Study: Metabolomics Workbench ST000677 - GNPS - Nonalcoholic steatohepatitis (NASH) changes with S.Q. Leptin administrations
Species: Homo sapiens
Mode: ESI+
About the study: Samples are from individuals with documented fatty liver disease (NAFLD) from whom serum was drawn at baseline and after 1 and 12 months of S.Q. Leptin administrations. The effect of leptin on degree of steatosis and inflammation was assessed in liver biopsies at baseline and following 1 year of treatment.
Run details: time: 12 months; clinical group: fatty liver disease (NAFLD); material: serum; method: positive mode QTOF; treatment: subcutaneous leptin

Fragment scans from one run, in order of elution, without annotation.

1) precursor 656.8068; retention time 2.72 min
mass,RA
525.1783,3
526.1860,4
527.1862,7
581.2402,13
582.2441,7
583.2457,35
637.3010,46
638.3076,4
639.3090,100
640.3152,9
654.3309,7
656.8061,16

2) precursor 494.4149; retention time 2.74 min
mass,RA
179.1369,3
223.1657,4
231.1987,3
251.1917,3
279.2352,5
295.2235,4
325.2179,4
333.2695,4
343.2318,4
413.3562,6
417.3835,5
423.3549,7
431.3773,9
435.2823,7
441.3680,39
459.3813,44
476.2010,5
476.2353,18
476.3767,10
477.3932,100
477.4306,3
494.4140,41

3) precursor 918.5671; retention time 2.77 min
mass,RA
282.2798,3
525.1744,3
581.2404,17
637.3016,87
918.5687,100

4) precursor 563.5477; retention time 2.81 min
mass,RA
119.0823,15
120.0902,12
173.0843,12
247.1776,10
259.1313,13
265.2530,11
282.2786,100
283.1863,30
285.1678,59
339.2511,81
503.2444,11
503.3961,11
509.3925,19
527.4584,22
527.4830,15
532.2852,52
545.4302,31
545.4998,46
546.2747,10
546.3030,11
546.4066,25
563.5533,18

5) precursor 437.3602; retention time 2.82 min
mass,RA
160.9888,1
217.0460,1
217.0565,1
235.0642,1
256.9564,1
261.0414,3
279.0574,1
303.2676,1
316.8989,1
377.1233,12
377.2015,2
395.1219,1
395.1402,1
419.3496,5
419.4074,3
420.2518,2
420.3626,2
437.3586,100

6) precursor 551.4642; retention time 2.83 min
mass,RA
59.0654,3
104.1086,3
119.0917,6
135.1138,8
149.1365,2
167.1470,3
184.0744,23
279.2410,4
307.2612,6
373.2991,5
401.3357,3
417.3671,3
447.3752,5
491.3348,4
497.4276,10
505.4409,9
510.2150,4
515.4337,20
533.3923,3
533.4514,100
534.2834,15
534.2989,25

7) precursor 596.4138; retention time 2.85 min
mass,RA
137.0601,9
279.2305,6
403.3552,42
406.3769,4
427.3627,2
449.3636,3
468.3530,3
515.4746,2
525.4647,9
536.3694,3
542.4597,2
543.3692,9
543.4748,30
560.4692,6
561.4849,98
578.4839,15
579.4948,26
596.4210,100

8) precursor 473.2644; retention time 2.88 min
mass,RA
59.0627,16
88.1135,1
301.1302,1
413.2693,1
414.2778,1
420.4193,1
455.3561,1
456.4082,2
471.7614,1
473.2656,100

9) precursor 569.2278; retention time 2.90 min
mass,RA
279.2356,1
301.1368,1
319.2110,1
400.3619,1
418.3904,1
488.4752,2
498.4487,1
507.4010,1
509.2147,1
509.2514,1
511.4051,1
515.4338,2
516.4413,2
516.4666,1
533.4406,1
533.4578,1
534.4271,1
534.4550,14
551.4628,2
552.4642,7
569.2280,100

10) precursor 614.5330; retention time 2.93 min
mass,RA
245.2242,13
263.2362,27
281.2466,100
299.2566,37
317.2674,87
561.4832,12
579.4910,40
597.5026,44
614.5286,50

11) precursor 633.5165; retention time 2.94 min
mass,RA
59.0636,10
102.1291,1
103.0903,1
119.0866,1
219.1528,1
353.1985,1
355.2205,1
491.2131,2
556.1492,1
573.3350,1
573.4347,1
615.4995,1
633.5129,100

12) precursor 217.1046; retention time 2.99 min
mass,RA
98.9740,33
111.0452,2
129.0706,4
155.0691,7
157.0208,1
158.0099,17
175.9799,5
181.0116,1
181.1645,5
182.0880,1
182.1194,2
200.1361,5
217.1051,100

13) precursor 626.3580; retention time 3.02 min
mass,RA
88.1139,14
165.0889,2
167.0688,10
345.2616,3
431.3627,2
433.3657,83
566.2852,3
566.3351,2
566.3694,2
573.4464,3
573.4803,3
591.4490,2
591.4822,4
591.5140,2
609.3969,50
609.4882,6
626.3556,100

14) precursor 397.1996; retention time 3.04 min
mass,RA
59.0734,2
69.0374,3
88.1131,3
91.0539,2
111.0470,4
119.0296,10
119.0851,44
129.0557,3
133.0640,13
135.0801,6
157.0971,4
171.1172,1
173.0950,6
247.1313,5
256.9608,2
263.1291,19
295.1989,8
296.1948,3
337.0946,5
365.2936,7
379.1957,2
397.1990,100

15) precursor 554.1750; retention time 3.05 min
mass,RA
207.0332,8
223.0621,22
266.9977,15
281.0522,15
297.0827,6
341.0152,5
355.0702,61
371.1002,100
419.1790,2
420.1846,3
429.0865,3
519.1383,5
537.1503,12
554.1743,28

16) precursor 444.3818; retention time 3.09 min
mass,RA
59.0623,28
71.0926,2
81.0688,2
83.0896,2
97.1008,1
185.1130,5
227.1991,2
255.2380,2
295.2645,2
311.2825,2
363.2765,2
363.3632,5
381.3688,12
384.2661,2
391.3531,7
408.3828,5
409.3629,12
409.3824,6
426.4135,1
427.3544,10
427.3806,8
444.3762,100

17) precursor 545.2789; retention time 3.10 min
mass,RA
165.0285,6
183.0391,13
229.0006,34
321.2336,2
361.0971,3
379.1075,12
435.1681,100
527.3982,3
545.2774,56

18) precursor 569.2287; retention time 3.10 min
mass,RA
273.1751,2
279.2258,3
319.2266,4
400.3520,2
498.4386,2
506.9478,2
516.4456,11
516.4731,1
527.3018,1
533.4493,4
534.4577,16
551.4506,2
552.4526,1
552.4733,11
569.2245,100

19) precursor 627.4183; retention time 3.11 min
mass,RA
59.0647,7
88.1121,3
165.0914,12
166.0916,4
167.0715,6
167.0966,3
203.1460,6
219.1733,100
301.1422,6
413.2614,4
432.3644,6
432.3954,9
432.4194,3
433.3894,20
434.3654,16
434.3869,16
567.3492,12
574.4498,5
592.4497,2
610.3760,10
610.4086,35
610.4631,6

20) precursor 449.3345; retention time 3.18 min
mass,RA
59.0629,30
104.9911,10
117.0099,3
243.0177,8
315.2242,4
361.0919,2
367.2792,100
389.2602,33
413.3334,2
414.3083,3
414.3459,2
431.3551,3
431.3752,2

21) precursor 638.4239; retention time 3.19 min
mass,RA
59.0632,12
496.3486,1
581.2277,1
582.2398,2
582.2776,1
585.4901,1
603.3901,1
603.4796,1
621.3246,1
621.4937,1
638.4228,100

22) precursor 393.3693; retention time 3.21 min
mass,RA
59.0643,3
71.0865,4
97.1005,4
113.0595,2
137.1319,3
147.1166,3
149.0249,47
150.0268,38
151.0312,24
167.0352,9
168.0407,7
169.0417,11
206.0909,2
281.1659,8
333.2833,5
351.3015,3
351.3143,7
352.3124,100
357.3451,5
375.2871,3
375.3390,6
375.3712,12

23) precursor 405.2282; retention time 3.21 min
mass,RA
67.0556,4
81.0723,4
109.1065,2
263.2694,4
293.2508,7
307.2639,2
323.2252,90
327.2880,3
345.2173,19
364.2424,6
364.2612,9
405.2284,100

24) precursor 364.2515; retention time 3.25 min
mass,RA
57.0735,2
71.0867,2
95.0854,2
237.2476,2
253.2490,7
254.2560,7
255.2590,15
273.2701,3
323.2250,39
327.2875,8
328.2913,10
329.2943,100
341.2321,3
346.3020,6
347.3043,79
364.2520,7

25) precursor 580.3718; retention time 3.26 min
mass,RA
59.0640,3
147.1121,3
184.0718,7
219.1725,33
279.2411,4
281.2435,6
301.1388,95
302.1426,100
524.2938,4
524.3496,5
524.3832,4
527.4982,14
544.4703,19
545.4330,3
545.4681,9
545.4913,8
545.5254,3
562.4866,29
562.5154,9
563.2457,8
563.4333,5
563.4960,16

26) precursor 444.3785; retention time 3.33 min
mass,RA
59.0628,23
185.1156,3
301.1376,2
309.2125,4
310.2144,8
323.2240,12
324.2279,35
345.3479,1
363.3056,2
363.3551,2
377.3350,2
381.3733,5
383.2549,3
384.2500,11
391.3543,5
395.3076,2
409.1808,2
409.3634,6
427.3034,2
427.3707,9
442.8415,2
444.3762,100

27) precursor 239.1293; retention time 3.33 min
mass,RA
59.0530,15
59.0653,5
77.0405,8
88.1130,5
89.0585,3
98.9713,7
105.0339,44
105.0717,4
117.0896,15
133.0793,4
135.0784,8
155.0426,10
163.0756,100
180.9740,7
221.1607,12
222.1448,5
239.1287,50

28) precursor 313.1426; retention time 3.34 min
mass,RA
59.0645,2
65.0410,2
91.0557,80
121.0283,6
149.0233,100
155.1018,2
170.1207,3
175.1461,3
205.0809,30
212.1231,6
234.9003,3
239.0664,12
253.2168,2
255.1824,4
269.0156,2
271.9263,2
313.1466,53

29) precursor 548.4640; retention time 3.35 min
mass,RA
119.0862,24
133.0654,6
135.0795,2
163.1089,3
175.1405,3
209.1539,2
233.1888,4
251.2046,14
263.1267,12
279.2332,17
375.3103,2
397.1925,6
397.2131,6
411.1844,5
488.2285,5
495.4041,4
495.4475,5
513.4017,3
513.4262,4
531.2722,100
531.4435,44
548.4625,36

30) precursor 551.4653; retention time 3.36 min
mass,RA
59.0633,3
81.0741,2
255.2320,1
265.2083,5
277.2094,2
291.2617,2
417.3709,4
431.2461,3
479.4258,4
487.4487,10
497.4135,2
497.4425,11
497.4600,2
497.4954,4
515.4496,30
516.4435,6
533.4515,68
534.4350,4
551.4591,100

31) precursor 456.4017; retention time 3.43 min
mass,RA
85.0310,4
225.1776,2
295.1915,2
295.2941,1
344.9443,1
389.3441,2
393.3657,3
396.2958,4
397.3298,2
397.3458,1
398.3096,1
407.3430,1
407.3604,2
414.2736,8
415.2698,29
421.3653,15
439.2579,1
439.3289,4
439.3702,6
439.3982,1
439.4170,1
456.4026,100

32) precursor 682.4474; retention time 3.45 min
mass,RA
59.0629,7
119.0855,3
133.0643,1
237.1628,2
279.1145,2
307.1191,2
353.1879,4
429.1941,2
441.1952,1
525.2230,1
531.2556,1
531.2757,6
581.2608,2
581.2817,3
581.3043,2
619.4213,2
622.3540,2
637.3393,45
637.3806,2
665.3430,13
673.9777,1
682.4482,100

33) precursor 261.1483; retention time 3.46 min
mass,RA
71.9585,8
98.9763,100
99.9792,33
139.0777,4
140.0005,60
140.9993,7
141.0068,26
158.9968,38
159.0400,17
159.9975,31
160.0340,29
201.0404,13
201.0611,20
244.0796,10
261.1460,62

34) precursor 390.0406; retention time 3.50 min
mass,RA
91.0572,5
137.0920,24
149.0202,19
149.0354,28
279.1584,26
307.1300,36
349.0583,73
349.0710,29
349.2376,48
349.2627,29
355.2906,49
372.2825,30
373.2444,30
373.2949,100
390.0392,20

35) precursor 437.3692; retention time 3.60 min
mass,RA
149.0237,50
150.0252,21
167.0356,11
217.0566,11
221.2275,10
233.2227,13
235.0591,5
256.9646,6
261.0405,37
262.0492,6
279.0465,6
279.1570,5
279.2297,5
280.1596,15
377.1244,100
378.1262,5
383.3261,8
391.2916,11
392.2867,90
401.3415,54
419.3479,78
420.3710,5

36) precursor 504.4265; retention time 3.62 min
mass,RA
59.0634,4
149.0230,4
164.0825,4
165.0899,4
205.1216,2
391.2809,7
428.3615,100
446.3734,52
469.3490,6
504.4247,59

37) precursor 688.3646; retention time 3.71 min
mass,RA
105.0688,6
149.0214,13
150.0212,4
253.1167,4
279.1514,4
280.1595,12
285.1838,9
391.2773,19
391.3048,4
392.2890,31
393.2879,21
413.2169,10
431.2297,24
511.2483,6
549.2477,15
551.2731,33
551.3162,7
670.4144,5
671.3134,10
671.3273,28
671.3563,20
688.3654,100

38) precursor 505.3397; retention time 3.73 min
mass,RA
59.0629,15
115.0898,3
149.0241,3
187.1488,1
280.1616,1
340.9297,1
370.7203,2
381.2896,1
391.2882,2
392.2883,4
428.3471,1
429.3628,6
445.3705,2
447.3701,1
447.3877,5
469.3943,3
470.3427,2
470.3612,1
487.4286,2
488.3568,1
496.8695,5
505.3384,100

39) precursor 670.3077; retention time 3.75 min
mass,RA
541.1550,7
597.2181,22
653.2769,100
653.3637,4
670.3045,28

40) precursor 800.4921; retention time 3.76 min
mass,RA
59.0630,3
113.1334,1
149.0222,3
150.0246,1
167.0320,1
184.0738,1
261.1482,1
262.1534,1
279.1547,1
280.1514,1
280.1656,1
281.1740,1
391.2812,12
392.2872,16
393.2851,9
409.3080,1
666.2627,1
698.2446,1
740.2889,1
740.3881,1
782.5073,1
800.4933,100

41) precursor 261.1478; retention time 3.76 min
mass,RA
98.9763,100
99.9767,27
139.9978,8
140.0068,28
140.9709,16
158.9998,41
159.0313,70
159.9971,30
160.0356,70
200.0602,19
201.0646,14
226.1911,20

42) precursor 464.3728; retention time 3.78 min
mass,RA
74.0972,56
88.1124,2
165.0898,9
181.0202,3
343.0052,2
382.3078,2
391.2700,2
423.3271,18
423.3524,3
429.0839,2
429.3705,3
429.3823,4
446.3738,6
447.2831,44
447.3793,7
447.4152,1
464.3681,100

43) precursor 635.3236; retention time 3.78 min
mass,RA
59.0632,1
163.1114,3
219.1693,4
223.0455,1
271.2054,1
279.1127,2
335.1781,2
355.2188,2
361.0971,2
467.1366,7
523.2008,13
575.2386,1
575.4174,1
575.4376,1
579.2578,20
618.4615,1
633.2806,1
635.3192,100

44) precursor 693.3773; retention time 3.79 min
mass,RA
59.0630,3
301.1403,5
302.1418,4
303.1484,2
413.2632,9
414.2666,18
415.2711,15
633.3013,1
693.3795,100

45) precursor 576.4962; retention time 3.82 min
mass,RA
279.2307,42
305.2452,3
523.4475,7
541.4584,12
558.4557,2
559.4658,96
576.4922,100

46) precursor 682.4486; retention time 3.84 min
mass,RA
83.0867,4
205.1578,5
233.1522,16
237.1633,2
239.2354,4
391.1733,7
397.2594,7
441.1843,2
525.3416,3
545.2437,3
647.4116,93
665.3408,15
665.4292,2
682.4484,100

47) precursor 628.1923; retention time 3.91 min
mass,RA
207.0307,5
223.0620,25
241.0725,3
266.9974,14
281.0492,17
297.0814,9
341.0160,15
355.0686,80
371.0993,100
389.1129,3
429.0878,14
445.1183,28
593.1549,9
611.1637,6
628.1899,87

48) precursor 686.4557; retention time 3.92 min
mass,RA
113.1329,3
149.0234,22
167.0319,6
205.0856,7
261.1484,3
279.1582,30
391.2826,100
408.3077,5
686.4611,14

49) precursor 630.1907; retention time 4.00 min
mass,RA
223.0636,15
224.0656,5
225.0610,10
266.9970,7
268.9955,6
281.0457,5
283.0419,5
299.0795,4
343.0117,9
355.0674,23
356.0692,17
357.0668,46
371.0989,36
372.0991,21
373.0967,63
431.0876,11
445.1146,7
446.1177,6
447.1154,19
595.1516,9
613.1614,6
630.1879,100

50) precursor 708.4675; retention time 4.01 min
mass,RA
83.0879,2
205.1570,2
233.1523,9
263.0865,1
317.1147,4
318.1057,1
318.1947,1
391.1728,2
397.2759,2
413.2624,2
423.2695,3
429.2372,8
430.2392,14
619.4123,5
623.3828,1
645.4329,2
648.2493,1
673.4243,40
691.3637,4
691.4649,3
691.5373,2
708.4650,100

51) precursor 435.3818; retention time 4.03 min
mass,RA
88.1125,7
157.0818,5
228.9980,2
261.0450,2
291.2290,2
301.1497,2
305.2554,2
312.2962,3
330.9346,2
348.3256,2
374.9319,2
375.3154,2
377.1176,2
377.1364,2
377.1902,2
394.3034,2
399.3572,7
417.3702,61
418.1529,4
418.2482,5
418.3659,5
435.3763,100

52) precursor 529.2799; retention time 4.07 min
mass,RA
59.0679,3
139.0468,2
139.1227,7
141.0696,2
159.0770,4
211.0522,5
215.1467,2
223.0451,3
241.0613,3
241.2010,2
267.1212,2
271.1994,5
279.1172,14
297.1288,3
413.2665,4
417.1608,6
417.2088,8
473.2148,34
473.3005,4
494.4011,2
494.4188,2
529.2814,100

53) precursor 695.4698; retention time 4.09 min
mass,RA
219.1724,22
242.1150,2
266.9887,2
413.2681,3
414.2868,3
415.2696,3
416.2803,2
417.3865,3
433.1241,4
489.1927,2
580.5364,100
635.3185,3
635.3859,5
635.4524,8
678.4380,13
695.4752,53

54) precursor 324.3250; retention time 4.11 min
mass,RA
86.0961,2
149.0222,21
205.0842,9
279.0927,1
279.1577,18
289.1724,1
289.2067,1
307.1810,1
307.2555,1
324.3249,100

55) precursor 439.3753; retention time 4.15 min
mass,RA
95.0866,8
123.1262,10
151.0331,9
174.0532,7
263.2422,7
277.2152,12
279.2443,26
281.2364,9
285.1696,11
297.2550,7
379.1185,14
379.1328,16
389.3317,8
398.2881,21
398.2997,34
403.4034,10
407.3489,17
421.3543,13
421.3734,9
422.3051,6
422.3613,17
439.3816,100

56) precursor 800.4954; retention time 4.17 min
mass,RA
59.0627,3
149.0230,4
150.0275,2
167.0337,2
184.0733,2
262.1613,1
279.1602,2
280.1583,1
391.2843,13
392.2877,27
393.2870,14
408.3027,1
409.3184,1
410.3173,1
410.3369,1
413.2533,1
413.2823,1
725.4977,1
740.3500,1
800.4924,100

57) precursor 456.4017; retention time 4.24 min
mass,RA
81.0715,6
111.1181,4
141.1311,6
151.1116,4
155.1412,5
207.1695,5
245.2216,6
245.2319,6
253.2535,6
263.2350,25
281.2483,100
295.1895,4
299.2556,44
327.2536,9
355.2447,5
396.2932,10
414.2731,8
415.2687,65
421.3617,10
421.4018,5
439.3730,86
456.4050,46

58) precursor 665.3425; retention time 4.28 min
mass,RA
119.0856,10
133.0639,10
209.1311,2
235.1479,4
237.1612,19
251.1427,1
279.1194,6
307.1119,2
369.2160,1
395.1805,1
411.1781,11
413.2046,2
429.1915,8
441.1862,4
531.2751,2
545.2534,6
603.4247,3
603.4472,3
605.1972,2
605.4235,2
605.4545,1
665.3461,100

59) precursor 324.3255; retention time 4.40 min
mass,RA
86.0966,1
149.0220,16
205.0847,6
263.9814,1
279.1574,14
307.2351,1
307.3026,1
324.3238,100

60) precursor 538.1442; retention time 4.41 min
mass,RA
207.0290,35
223.0611,100
225.0426,5
281.0503,79
283.0588,4
297.0806,18
299.0613,24
341.0146,3
366.3663,6
397.3448,5
397.3724,15
415.0330,5
457.3526,3
478.1062,4
480.2497,7
480.2694,4
503.1038,9
503.3640,2
520.3875,8
521.1166,55
521.1541,2
538.1429,56

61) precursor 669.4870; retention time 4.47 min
mass,RA
59.0626,1
279.0939,1
486.4262,10
610.4169,18
669.4871,100

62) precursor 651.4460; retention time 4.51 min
mass,RA
184.0677,62
185.0649,19
198.0879,69
202.0706,15
219.1739,49
220.0787,37
221.0852,16
261.1083,64
301.1411,20
302.1439,10
373.3234,23
413.2758,13
416.2529,100
591.2740,11
591.3627,9
591.4135,18
591.4393,8
615.4262,10
634.3773,12
634.4175,32
634.4481,11
634.5254,11

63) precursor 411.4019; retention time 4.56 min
mass,RA
67.0560,9
81.0730,3
88.1141,6
109.1008,100
111.1157,2
127.1101,23
151.0274,2
267.2673,9
285.2771,2
301.1391,3
337.3090,6
393.3690,28
394.2932,3
